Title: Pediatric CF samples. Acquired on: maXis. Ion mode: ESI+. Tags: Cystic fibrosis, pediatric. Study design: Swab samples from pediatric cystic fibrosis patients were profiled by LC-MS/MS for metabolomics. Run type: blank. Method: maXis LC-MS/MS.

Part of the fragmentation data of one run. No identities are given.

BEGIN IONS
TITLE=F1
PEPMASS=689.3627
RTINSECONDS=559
121.1217 4
145.0108 4
151.0049 7
188.0233 4
197.0095 4
215.0160 8
220.0272 5
233.1747 5
253.0531 4
271.0749 6
278.1385 4
297.2805 5
305.2095 6
389.1655 5
395.2056 8
401.2295 4
423.1959 10
479.2607 57
480.2691 8
497.2718 27
498.2924 6
545.3091 4
633.2917 11
661.4497 4
687.4136 44
687.5035 23
687.5868 5
689.3583 100
END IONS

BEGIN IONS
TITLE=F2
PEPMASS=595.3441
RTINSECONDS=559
130.0711 2
139.1136 2
145.0989 2
157.1199 2
175.1109 2
182.1161 2
199.1308 2
221.2348 2
227.1534 2
239.0226 3
257.0294 2
258.0302 3
319.1428 2
337.1019 2
351.0692 2
366.3426 2
399.2947 2
407.1397 2
421.3391 2
465.2060 4
483.2233 4
494.2729 2
539.2324 3
539.2800 20
540.2853 6
593.3303 2
593.5096 3
595.3434 100
END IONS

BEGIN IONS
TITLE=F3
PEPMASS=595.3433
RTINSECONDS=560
109.0986 1
135.0842 1
143.0936 1
149.0581 2
153.1295 1
175.1405 1
185.1551 1
223.1460 2
239.1441 1
257.0247 2
258.0278 1
259.0332 2
267.1234 1
309.2785 4
311.2890 1
385.2614 1
437.2117 1
465.2124 4
466.2262 2
483.2130 3
484.2220 3
493.2714 2
521.2678 1
539.2805 17
540.2822 4
593.3315 1
593.3683 1
595.3430 100
END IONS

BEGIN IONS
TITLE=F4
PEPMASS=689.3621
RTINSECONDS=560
133.0853 9
135.1173 5
207.1089 5
214.9913 4
215.0146 14
221.1109 4
235.0327 4
309.2795 6
321.1279 5
349.1841 6
351.0808 4
374.2303 4
380.2032 6
393.1912 5
423.1970 17
479.2561 42
480.2639 9
497.2712 23
498.2690 8
545.3141 7
616.2753 4
633.3026 15
685.9524 5
686.4697 6
686.5248 10
687.4186 50
687.4977 26
689.3591 100
END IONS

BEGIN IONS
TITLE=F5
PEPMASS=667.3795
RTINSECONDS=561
143.1079 14
169.0146 13
177.1109 7
178.9953 8
187.0233 22
197.0097 21
203.0729 9
215.0162 11
235.0687 7
278.9897 8
279.0594 10
313.2413 8
323.0898 10
353.2382 9
353.2665 7
357.2659 17
365.1378 10
375.1826 12
381.1848 7
389.1715 12
401.2862 15
419.2108 10
526.2805 7
567.3089 10
664.4591 18
665.3929 53
665.4362 100
665.5042 24
END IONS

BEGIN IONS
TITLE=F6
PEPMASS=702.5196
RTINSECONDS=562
117.0920 9
156.1042 14
157.1021 9
177.1139 9
184.0717 15
185.0536 9
186.1211 9
233.1734 13
258.1938 9
272.1788 9
273.2372 9
311.3065 10
369.0754 9
377.3228 11
425.2419 9
437.1784 9
540.4590 100
541.4636 49
542.4506 28
583.4152 9
603.4586 9
637.0389 9
687.4777 55
688.4891 24
699.4592 24
699.5249 14
700.4456 17
700.5477 15
END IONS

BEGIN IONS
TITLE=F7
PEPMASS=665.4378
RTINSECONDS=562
93.0685 13
143.1066 19
157.0157 12
165.1214 12
180.9897 100
191.0646 12
225.0758 15
225.1119 13
237.0538 18
265.2548 14
279.0574 22
280.2674 13
293.1127 19
313.2286 33
349.1782 16
357.2580 24
377.2302 12
387.2294 17
389.1700 13
393.2006 17
458.1742 13
463.2574 12
542.3479 12
563.3453 14
597.2696 17
653.3831 14
662.4547 13
663.4647 50
END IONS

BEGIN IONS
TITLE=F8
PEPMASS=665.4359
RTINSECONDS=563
125.0522 8
143.1030 12
144.1078 11
152.1154 8
154.1594 8
169.0115 8
191.0056 8
197.0062 8
217.1561 7
235.0374 10
269.2460 9
280.2647 10
311.2941 11
313.2480 13
337.1006 9
357.2540 25
365.1319 9
385.3044 9
387.2369 10
437.2177 7
461.2775 8
463.3373 8
577.3943 8
595.3455 8
645.4583 9
663.3818 12
663.4548 33
665.4367 100
END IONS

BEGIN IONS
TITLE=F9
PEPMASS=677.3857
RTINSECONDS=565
116.0692 10
158.0150 10
173.1290 10
195.0982 12
213.1184 12
227.1287 12
249.1462 16
293.2168 11
295.0768 14
296.0902 11
308.2989 10
323.0750 27
334.1308 11
337.1094 10
351.1420 26
365.1256 15
365.1886 10
379.1436 13
401.2141 18
469.3476 16
483.3607 10
505.3513 14
621.3184 11
641.4578 12
674.4787 14
675.3601 11
675.4824 13
677.3887 100
END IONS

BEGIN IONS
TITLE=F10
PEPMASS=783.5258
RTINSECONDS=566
123.1202 4
125.0021 5
133.0884 5
169.0951 5
184.0729 100
189.1177 5
209.0676 6
209.1194 4
215.1243 5
216.1280 4
231.2157 5
245.2035 5
311.2879 6
335.2172 5
335.2934 5
337.1078 5
350.2719 4
405.1563 5
453.2573 4
537.2788 5
597.4108 5
600.4993 5
723.4859 8
780.5427 16
781.4241 6
781.4945 7
781.5662 25
783.5182 61
END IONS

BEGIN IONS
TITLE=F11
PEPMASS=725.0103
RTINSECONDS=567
115.0746 34
117.0902 44
157.1212 22
164.9235 10
175.1358 16
185.1148 30
186.1189 11
217.1992 10
233.1769 31
272.1765 16
289.1877 12
290.1970 12
291.2155 17
387.2356 10
389.2505 10
425.3069 14
465.3432 13
505.3299 13
542.4782 12
543.4941 10
586.4189 14
621.3288 22
679.4598 11
721.4680 11
721.5363 12
723.3888 100
723.4772 33
725.0112 11
END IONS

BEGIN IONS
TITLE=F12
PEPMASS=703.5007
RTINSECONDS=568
89.0593 12
117.0939 10
142.9359 11
175.1414 10
223.1313 13
227.1278 19
233.1770 11
233.1949 11
291.2302 16
311.2876 17
321.0636 19
349.0612 14
361.1269 10
367.0593 21
369.0909 11
377.1207 38
423.1267 43
424.1267 19
425.1751 10
476.2311 16
479.1893 19
540.4566 16
553.2636 18
687.4772 32
688.4855 18
701.3652 32
701.5108 57
703.4975 100
END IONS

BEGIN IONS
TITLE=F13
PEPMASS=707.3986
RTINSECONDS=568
133.0855 4
141.1683 5
143.1072 3
157.1024 4
323.0828 5
361.1602 13
375.1745 5
420.1678 3
423.1885 3
447.1978 14
447.2852 4
476.2418 16
477.2433 3
505.3464 5
577.2674 4
579.2393 3
585.4089 3
649.3207 5
651.3276 3
703.4918 5
703.5292 5
704.4888 5
705.3794 100
705.4994 11
707.3904 43
END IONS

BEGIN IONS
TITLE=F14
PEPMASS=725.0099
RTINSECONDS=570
89.0574 5
115.0796 8
117.0873 6
156.0977 5
157.1225 9
175.1322 7
233.1730 17
242.1841 5
271.1890 5
327.1938 7
387.2464 5
389.2501 11
389.7656 5
409.3672 5
425.3292 5
447.2937 6
503.3231 6
621.3209 21
621.3839 5
622.3462 5
707.4850 6
721.3694 9
722.5399 5
722.6157 8
723.0305 5
723.3896 100
723.4854 20
725.0154 13
END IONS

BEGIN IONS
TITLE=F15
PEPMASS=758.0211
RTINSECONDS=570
115.0711 8
117.0910 19
157.1233 16
175.1310 19
184.0724 100
186.1254 15
215.1515 8
233.1739 18
234.1734 6
255.1555 6
291.2162 9
333.2233 7
389.2474 8
447.2969 17
505.3422 13
560.5031 22
561.5058 11
563.3751 24
577.5072 6
679.4536 8
722.5532 9
723.5583 11
737.5104 12
754.5491 7
755.4636 6
755.5365 20
756.4411 8
758.0196 70
END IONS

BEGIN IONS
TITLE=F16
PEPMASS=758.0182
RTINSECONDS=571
115.0740 14
117.0911 25
175.1320 30
184.0731 100
185.0765 13
186.1245 12
215.1475 9
233.1732 30
244.1674 9
273.1866 21
291.2126 11
349.2606 11
389.2502 32
390.2513 9
447.2928 11
487.3363 9
503.3188 20
505.3344 17
560.5020 15
561.5093 12
563.3744 22
621.4215 10
679.4689 10
722.5491 11
737.5005 14
755.4754 10
755.5748 16
758.0167 84
END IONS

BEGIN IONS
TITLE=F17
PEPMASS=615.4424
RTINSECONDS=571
105.0737 4
109.0965 4
111.0867 2
134.1050 2
137.0563 3
169.0240 3
177.1698 6
191.1009 4
193.0871 5
233.2278 2
235.0651 2
262.1386 3
265.0284 4
267.1772 3
312.2503 3
312.2906 5
316.1572 2
317.1761 3
331.2937 2
335.1184 3
347.2145 4
357.2592 2
437.3681 3
459.2654 2
495.3367 3
613.4090 2
613.4617 9
615.4449 100
END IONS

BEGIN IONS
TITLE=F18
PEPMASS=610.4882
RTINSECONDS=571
115.0604 4
125.0549 6
157.1074 6
161.0649 5
177.0946 5
179.1809 6
188.1533 5
195.1390 4
199.0172 7
237.0579 5
279.1582 5
283.2651 5
311.2935 100
312.2952 25
313.2850 5
327.2958 6
366.2682 4
375.2970 9
392.3488 5
423.4357 4
433.3497 8
468.3698 4
482.3943 5
512.4001 4
539.2774 4
551.3350 5
577.4921 5
607.4344 6
END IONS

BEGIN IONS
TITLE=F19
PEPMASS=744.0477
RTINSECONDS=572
89.0582 7
117.0908 24
157.1211 10
166.0876 5
175.1334 16
184.0725 100
233.1722 15
239.1517 5
249.1413 5
251.1760 5
291.2190 6
309.2020 5
311.2986 6
368.2736 6
397.3806 8
453.2366 6
454.2537 5
483.3669 7
505.3364 5
524.3824 6
560.5029 9
606.5490 6
679.4610 9
731.4926 7
740.4653 7
740.5773 6
741.4897 7
741.5607 5
END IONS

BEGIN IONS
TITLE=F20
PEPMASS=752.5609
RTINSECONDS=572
115.0749 17
117.0905 69
157.1207 17
175.1323 100
176.1337 19
215.1449 16
233.1737 78
234.1771 20
235.1643 20
244.1664 25
273.1867 40
291.2157 64
302.2134 18
349.2571 31
367.2689 16
389.2523 28
390.2513 17
407.2987 22
447.2900 39
465.3430 20
483.3542 27
505.3341 23
523.3801 18
563.3754 31
621.4160 21
679.4606 19
737.4951 27
752.5645 16
END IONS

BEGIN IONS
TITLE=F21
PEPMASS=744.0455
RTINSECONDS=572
117.0922 8
157.1033 6
175.1325 28
184.0727 100
185.0864 7
199.1211 6
215.1672 7
227.1433 6
233.1734 23
234.1901 6
244.1636 7
261.2225 8
291.2176 11
329.2126 6
389.2482 10
407.2993 9
444.2781 6
447.3253 7
498.3469 8
505.3303 6
542.4852 6
575.2512 7
621.4197 6
683.4985 9
740.5828 7
741.4861 13
741.5704 14
742.5392 8
END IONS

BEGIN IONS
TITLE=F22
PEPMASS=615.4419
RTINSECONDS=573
135.1136 7
155.0819 8
173.1015 7
191.0618 7
199.1678 7
222.0880 9
233.1133 8
239.0509 8
247.2424 9
261.1559 7
263.1647 10
267.0437 8
269.1152 7
279.1213 11
293.0956 8
309.2756 13
319.2188 6
320.1917 6
330.2402 7
377.2191 6
377.2679 6
397.3779 6
435.7400 7
497.3561 9
553.1019 8
612.4493 8
613.4623 32
615.4444 100
END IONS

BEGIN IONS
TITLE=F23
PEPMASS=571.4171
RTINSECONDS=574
117.0879 7
133.0832 5
137.0912 5
142.0028 4
159.1139 4
161.0948 4
169.0969 5
183.2218 4
189.0611 6
195.1342 4
221.1333 3
227.1933 3
261.1929 4
285.1905 3
296.2594 5
318.2541 4
344.2977 3
365.1356 5
397.2993 5
417.2653 3
463.2730 4
553.4669 4
568.4448 3
568.5390 4
569.3052 10
569.4037 9
569.4415 27
571.4155 100
END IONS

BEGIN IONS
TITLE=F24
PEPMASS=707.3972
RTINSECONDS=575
249.0012 1
268.0132 1
278.0000 1
295.0068 5
296.0110 3
297.0146 2
313.0182 1
315.0251 2
333.0326 1
357.2677 1
401.2835 1
426.1443 1
505.2746 3
521.2029 1
533.2681 2
577.2617 5
578.2629 1
595.2723 2
596.2710 1
607.3393 1
633.3262 1
649.3081 1
651.3340 16
652.3369 6
653.3438 1
705.3837 5
705.4788 2
707.3979 100
END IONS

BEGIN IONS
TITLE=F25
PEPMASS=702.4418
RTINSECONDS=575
177.0171 4
205.0140 4
221.0109 4
223.0220 17
249.0023 20
267.0125 17
276.9961 5
295.0085 100
296.0099 13
311.0020 6
313.0180 75
314.0237 9
315.0247 3
323.0758 3
369.0820 24
370.0841 6
425.1420 10
481.2047 4
651.3385 3
702.4474 4
END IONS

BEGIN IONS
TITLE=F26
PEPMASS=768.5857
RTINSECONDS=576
146.9834 19
184.0737 100
191.0945 10
261.1484 9
283.2659 16
307.1835 10
311.1982 12
329.2389 9
337.1030 10
436.2603 10
483.3796 12
509.3710 12
563.5370 16
583.5054 10
585.5201 13
629.4100 9
707.4974 15
709.5157 63
710.5131 36
764.8572 12
765.3865 13
765.5211 17
766.0049 9
766.3992 10
766.4385 9
766.5781 21
767.0076 11
768.5886 52
END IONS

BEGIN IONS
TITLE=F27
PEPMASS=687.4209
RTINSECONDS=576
171.1008 8
193.0210 5
227.1282 19
227.1706 5
239.2334 7
245.1347 5
267.0180 8
280.9937 5
295.0033 8
299.0061 8
313.0134 10
329.2076 5
355.0663 5
373.2150 5
397.2163 11
398.2239 7
415.2391 5
417.2313 6
421.3489 5
483.3646 8
484.3603 5
632.4582 7
654.4780 5
684.4266 5
685.3658 5
685.4577 15
685.5176 8
687.4165 100
END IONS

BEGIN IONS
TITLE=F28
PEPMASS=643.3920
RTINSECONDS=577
127.1107 6
169.1258 9
175.1490 5
181.1179 5
189.1265 5
216.1310 8
219.0601 5
233.1513 6
235.1270 5
262.1477 6
280.1561 25
291.1961 7
298.1603 12
300.9875 5
313.1391 5
317.1703 11
320.1507 5
335.1830 5
342.2088 5
455.3752 5
457.3804 5
474.2899 7
585.4166 8
586.4063 7
614.3980 6
641.3745 10
641.4510 13
643.3875 100
END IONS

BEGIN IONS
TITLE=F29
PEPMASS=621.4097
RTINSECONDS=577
97.0656 7
107.0875 9
111.1156 6
133.0782 7
143.1057 17
150.9944 8
163.1149 6
167.1404 12
177.1626 7
185.1120 7
235.0273 13
306.1286 7
313.2393 21
313.2755 11
333.1683 6
357.2587 9
393.1960 10
393.3611 7
395.2209 10
478.3302 7
480.3546 8
505.3462 8
551.3661 8
603.5629 6
619.3448 14
619.4470 31
619.5142 9
621.4041 100
END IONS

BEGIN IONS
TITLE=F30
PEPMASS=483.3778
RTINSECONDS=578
111.1064 8
133.0861 4
133.1028 3
135.1163 4
177.0970 4
181.1177 4
191.1449 6
219.1122 4
223.0916 4
247.1805 4
278.1847 4
285.2734 3
297.1530 4
329.2541 4
349.2797 4
466.3632 3
480.3002 3
480.4701 3
481.3635 9
481.4207 4
483.3740 100
END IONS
